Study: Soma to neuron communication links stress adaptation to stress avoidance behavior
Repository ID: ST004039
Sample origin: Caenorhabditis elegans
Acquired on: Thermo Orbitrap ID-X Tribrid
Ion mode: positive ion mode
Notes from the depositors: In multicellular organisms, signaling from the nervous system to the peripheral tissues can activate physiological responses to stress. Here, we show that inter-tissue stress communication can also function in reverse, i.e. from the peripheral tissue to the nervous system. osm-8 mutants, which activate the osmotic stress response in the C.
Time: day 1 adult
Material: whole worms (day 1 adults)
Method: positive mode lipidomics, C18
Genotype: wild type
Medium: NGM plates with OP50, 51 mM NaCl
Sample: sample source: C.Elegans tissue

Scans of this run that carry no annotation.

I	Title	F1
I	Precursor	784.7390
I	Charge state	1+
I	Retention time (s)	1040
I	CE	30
[88.1120,100]; [184.0731,12]
$$$$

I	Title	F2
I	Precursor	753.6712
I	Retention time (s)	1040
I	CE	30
[184.0736,96]; [292.1658,92]; [376.0542,85]; [378.9949,86]; [496.3987,100]; [562.0154,91]; [690.6139,91]; [750.1347,99]
$$$$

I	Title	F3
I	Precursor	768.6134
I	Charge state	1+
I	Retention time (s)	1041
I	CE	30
[85.0646,20]; [96.9513,12]; [105.8939,14]; [120.9665,39]; [164.0082,81]; [184.0731,21]; [223.0723,13]; [445.3342,32]; [447.3454,34]; [557.9585,13]
[605.5862,71]; [627.5684,27]; [649.5361,20]; [725.5449,100]; [726.5505,20]
$$$$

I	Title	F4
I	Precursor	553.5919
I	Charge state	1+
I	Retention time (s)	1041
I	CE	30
[59.0606,92]; [59.3223,85]; [61.3762,82]; [68.2359,83]; [100.4221,85]; [525.3759,100]
$$$$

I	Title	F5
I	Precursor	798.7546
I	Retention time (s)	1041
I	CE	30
[102.1274,25]; [184.0733,5]; [238.2529,21]; [239.2561,14]; [250.2527,100]; [251.2561,90]; [252.2596,25]; [268.2640,6]; [269.2674,6]; [606.6072,8]
[617.6037,9]; [618.6087,33]; [619.6199,4]; [620.6229,10]; [636.6186,6]
$$$$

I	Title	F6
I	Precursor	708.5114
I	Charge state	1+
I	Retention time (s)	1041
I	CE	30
[150.1180,12]; [193.1392,12]; [439.2053,22]; [495.2650,80]; [551.3282,100]; [552.3289,12]; [607.3928,73]; [663.4542,32]
$$$$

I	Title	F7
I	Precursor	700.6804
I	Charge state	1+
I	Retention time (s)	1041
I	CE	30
[77.0831,44]; [84.9622,44]; [89.0597,97]; [133.0862,100]; [362.3401,50]; [409.0023,55]; [504.2585,52]; [638.6106,79]
$$$$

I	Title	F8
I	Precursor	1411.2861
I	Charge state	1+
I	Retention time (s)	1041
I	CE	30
[173.0816,100]; [329.8679,44]; [340.1266,30]
$$$$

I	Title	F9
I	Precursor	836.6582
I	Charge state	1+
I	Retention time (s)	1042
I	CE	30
[92.9627,5]; [93.0740,1]; [184.0731,4]; [185.0766,1]; [186.0772,1]; [470.3109,1]; [836.6573,100]
$$$$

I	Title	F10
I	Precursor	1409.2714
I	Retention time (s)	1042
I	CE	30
[184.0737,100]; [198.8965,85]
$$$$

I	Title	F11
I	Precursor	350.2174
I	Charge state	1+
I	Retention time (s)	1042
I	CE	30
[52.2305,91]; [74.6072,100]; [74.7275,84]; [75.4362,71]; [77.0034,80]; [96.1837,89]; [138.6435,95]
$$$$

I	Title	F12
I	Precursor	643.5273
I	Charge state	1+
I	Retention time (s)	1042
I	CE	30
[128.1382,11]; [133.0861,15]; [200.8877,13]; [558.1942,12]; [643.5300,100]
$$$$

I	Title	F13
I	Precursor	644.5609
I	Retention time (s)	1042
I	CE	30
[89.0596,100]; [133.0862,92]; [147.9116,21]; [152.9868,24]; [287.7588,27]
$$$$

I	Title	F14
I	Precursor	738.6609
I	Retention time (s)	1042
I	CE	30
[78.7811,99]; [83.9964,91]; [87.5938,100]; [88.1790,86]; [193.6790,94]; [584.8043,97]
$$$$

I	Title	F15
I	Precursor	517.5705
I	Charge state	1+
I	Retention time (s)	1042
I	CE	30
[54.9997,48]; [57.0701,56]; [59.0601,50]; [60.9724,45]; [83.0861,50]; [97.1014,100]; [102.1275,56]; [355.9346,40]; [429.7133,52]
$$$$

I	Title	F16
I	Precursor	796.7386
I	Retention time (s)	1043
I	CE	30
[238.2527,17]; [250.2528,100]; [251.2568,6]; [268.2632,8]; [604.6024,4]; [616.6022,19]; [618.6185,8]
$$$$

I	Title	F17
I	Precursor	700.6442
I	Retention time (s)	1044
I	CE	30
[113.0597,100]; [140.9435,56]; [229.5318,45]; [235.5772,57]
$$$$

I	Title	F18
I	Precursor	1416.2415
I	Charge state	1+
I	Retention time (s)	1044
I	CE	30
[184.0729,100]; [192.0162,39]; [423.0056,45]; [719.6168,81]; [733.7517,43]
$$$$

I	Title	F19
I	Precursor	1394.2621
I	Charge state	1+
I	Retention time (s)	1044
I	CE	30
[253.7970,77]; [700.3008,80]; [897.3513,100]
$$$$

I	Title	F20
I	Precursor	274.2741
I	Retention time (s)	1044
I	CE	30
[113.0605,13]; [193.1238,11]; [239.1276,13]; [274.2738,100]
$$$$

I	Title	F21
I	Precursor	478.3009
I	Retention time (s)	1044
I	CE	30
[69.2672,5]; [88.1118,100]; [92.0303,5]; [108.2190,6]; [135.3843,5]; [136.4787,5]; [405.5757,5]
$$$$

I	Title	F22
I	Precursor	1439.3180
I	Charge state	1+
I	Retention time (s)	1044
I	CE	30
[149.8281,16]; [184.0733,100]; [196.0907,15]; [269.3145,16]; [275.3401,14]; [331.2740,15]; [372.8728,14]; [378.6848,15]; [384.8137,16]; [562.5468,14]
[582.6441,14]; [584.0584,14]; [621.9382,17]; [675.8988,15]; [704.5336,18]; [797.3737,17]; [881.8315,16]; [897.4332,14]; [942.0632,17]; [959.0447,14]
[965.2305,15]; [993.6328,17]; [1060.5709,15]; [1066.2480,15]; [1097.3126,17]; [1274.3972,15]; [1412.9409,15]; [1419.8325,16]
$$$$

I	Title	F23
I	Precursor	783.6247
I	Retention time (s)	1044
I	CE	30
[88.1121,87]; [184.0744,100]; [205.0424,26]; [577.2234,27]
$$$$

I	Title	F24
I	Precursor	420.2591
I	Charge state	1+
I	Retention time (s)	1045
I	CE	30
[59.0604,93]; [73.5987,88]; [97.0646,94]; [136.8027,100]; [210.1558,100]
$$$$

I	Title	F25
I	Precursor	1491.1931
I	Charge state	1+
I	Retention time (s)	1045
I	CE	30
[228.8220,4]; [353.3057,9]; [480.9822,4]; [605.5859,100]; [606.5900,22]; [607.5921,4]
$$$$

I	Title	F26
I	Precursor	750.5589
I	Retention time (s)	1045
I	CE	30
[88.1119,100]; [168.4697,4]
$$$$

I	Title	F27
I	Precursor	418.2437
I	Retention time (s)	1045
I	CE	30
[88.1120,100]; [97.0647,54]; [122.0915,51]; [141.9488,44]; [278.3327,44]
$$$$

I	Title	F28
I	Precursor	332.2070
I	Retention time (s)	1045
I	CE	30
[50.7361,69]; [74.2635,79]; [79.5829,72]; [100.3716,59]; [101.2929,62]; [132.4477,66]; [169.0875,100]; [182.7330,70]; [224.0226,63]; [232.8274,68]
$$$$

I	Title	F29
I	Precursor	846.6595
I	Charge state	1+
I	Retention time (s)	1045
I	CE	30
[102.1278,77]; [175.8846,41]; [184.0727,100]; [263.9552,46]
$$$$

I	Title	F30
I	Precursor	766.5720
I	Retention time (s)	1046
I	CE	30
[120.9663,73]; [121.1006,20]; [123.1179,21]; [147.0393,15]; [164.0076,99]; [307.3004,48]; [445.2686,20]; [455.2525,27]; [723.5262,100]; [766.5767,52]
$$$$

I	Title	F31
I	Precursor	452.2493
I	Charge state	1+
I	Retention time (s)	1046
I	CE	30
[52.3042,46]; [89.0598,100]; [111.2333,48]; [133.0871,73]; [211.5708,46]; [221.3470,45]; [239.1507,82]
$$$$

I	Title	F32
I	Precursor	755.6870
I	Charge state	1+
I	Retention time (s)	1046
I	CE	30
[98.5383,88]; [103.4322,84]; [115.6368,92]; [200.2680,80]; [279.3210,100]
$$$$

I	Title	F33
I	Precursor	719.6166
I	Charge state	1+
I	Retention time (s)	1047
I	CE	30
[79.9577,6]; [80.0692,1]; [195.0668,1]; [309.0321,1]; [322.9678,1]; [402.8554,1]; [659.5946,3]; [666.4684,1]; [719.6156,100]
$$$$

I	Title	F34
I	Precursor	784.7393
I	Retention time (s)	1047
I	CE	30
[88.1120,100]; [184.0739,10]
$$$$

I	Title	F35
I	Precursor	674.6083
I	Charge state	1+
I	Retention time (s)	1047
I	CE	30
[108.8995,87]; [111.4714,100]; [116.5549,93]; [134.5428,77]; [166.0601,79]; [170.0206,83]
$$$$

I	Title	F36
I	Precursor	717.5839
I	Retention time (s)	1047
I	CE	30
[89.5518,30]; [113.0599,100]; [157.4287,33]; [228.4387,32]
$$$$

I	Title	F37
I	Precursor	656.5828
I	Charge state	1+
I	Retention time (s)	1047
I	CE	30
[148.1779,58]; [322.1514,59]; [425.3535,63]; [524.3835,60]; [529.2939,59]; [613.5760,69]; [638.6103,100]
$$$$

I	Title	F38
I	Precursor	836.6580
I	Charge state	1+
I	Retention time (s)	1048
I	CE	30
[92.9626,6]; [105.1442,1]; [184.0731,7]; [185.0771,2]; [186.0783,2]; [350.0545,2]; [476.0038,1]; [795.6311,2]; [836.6571,100]
$$$$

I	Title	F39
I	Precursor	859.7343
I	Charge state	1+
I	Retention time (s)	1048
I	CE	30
[184.0727,61]; [230.7937,24]; [250.2536,100]; [379.1612,28]; [689.9571,27]
$$$$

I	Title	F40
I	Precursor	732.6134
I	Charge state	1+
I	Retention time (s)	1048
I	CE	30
[85.1010,57]; [89.0598,57]; [133.0857,47]; [591.5667,100]
$$$$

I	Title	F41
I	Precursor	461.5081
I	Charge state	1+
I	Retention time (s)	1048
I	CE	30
[52.9212,26]; [59.0603,100]; [65.0900,26]; [69.0698,43]; [71.0857,43]; [83.0853,53]; [85.1011,37]; [88.1119,72]; [97.1012,73]; [102.1273,43]
[111.1167,40]; [117.0842,29]; [379.0393,32]; [384.3206,30]
$$$$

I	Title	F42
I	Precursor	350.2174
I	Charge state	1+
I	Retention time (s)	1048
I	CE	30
[59.7267,100]; [101.0769,87]; [144.4291,75]; [200.4407,75]; [278.5203,91]; [281.3115,78]
$$$$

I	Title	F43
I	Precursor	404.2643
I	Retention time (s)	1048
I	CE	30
[59.0602,46]; [88.1121,100]; [124.8677,35]; [192.7794,39]; [218.7954,34]; [232.9034,36]
$$$$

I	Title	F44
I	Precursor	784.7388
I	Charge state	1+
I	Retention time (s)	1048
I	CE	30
[88.1119,100]; [89.1153,11]; [184.0725,16]
$$$$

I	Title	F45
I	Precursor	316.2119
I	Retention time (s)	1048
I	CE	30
[51.9064,47]; [111.0442,100]; [126.0663,62]; [136.0490,46]; [217.1952,49]; [316.2133,87]
$$$$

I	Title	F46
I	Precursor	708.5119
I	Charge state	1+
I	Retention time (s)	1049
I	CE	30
[495.2651,86]; [551.3300,100]; [607.3951,71]; [663.4560,34]
$$$$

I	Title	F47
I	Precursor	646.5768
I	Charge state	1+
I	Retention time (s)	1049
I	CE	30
[88.1119,47]; [127.0348,30]; [264.8472,33]; [305.3611,31]; [369.6584,35]; [457.2187,38]; [646.5676,100]
$$$$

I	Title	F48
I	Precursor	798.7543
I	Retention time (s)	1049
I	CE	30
[102.1275,100]; [141.9504,7]; [184.0740,25]; [238.2540,11]; [250.2531,54]; [251.2561,20]; [369.1400,6]; [618.6121,7]
$$$$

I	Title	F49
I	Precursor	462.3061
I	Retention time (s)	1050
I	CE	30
[55.9494,45]; [59.0603,58]; [88.1120,96]; [102.1278,100]
$$$$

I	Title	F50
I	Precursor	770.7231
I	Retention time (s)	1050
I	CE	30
[84.0809,35]; [118.0685,37]; [123.1182,31]; [184.0739,77]; [365.3060,56]; [368.3510,60]; [369.3566,51]; [629.6195,30]; [734.6155,100]
$$$$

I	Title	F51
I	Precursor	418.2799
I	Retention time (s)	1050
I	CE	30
[59.0604,42]; [71.3757,28]; [77.3696,31]; [88.1119,100]; [233.3838,30]
$$$$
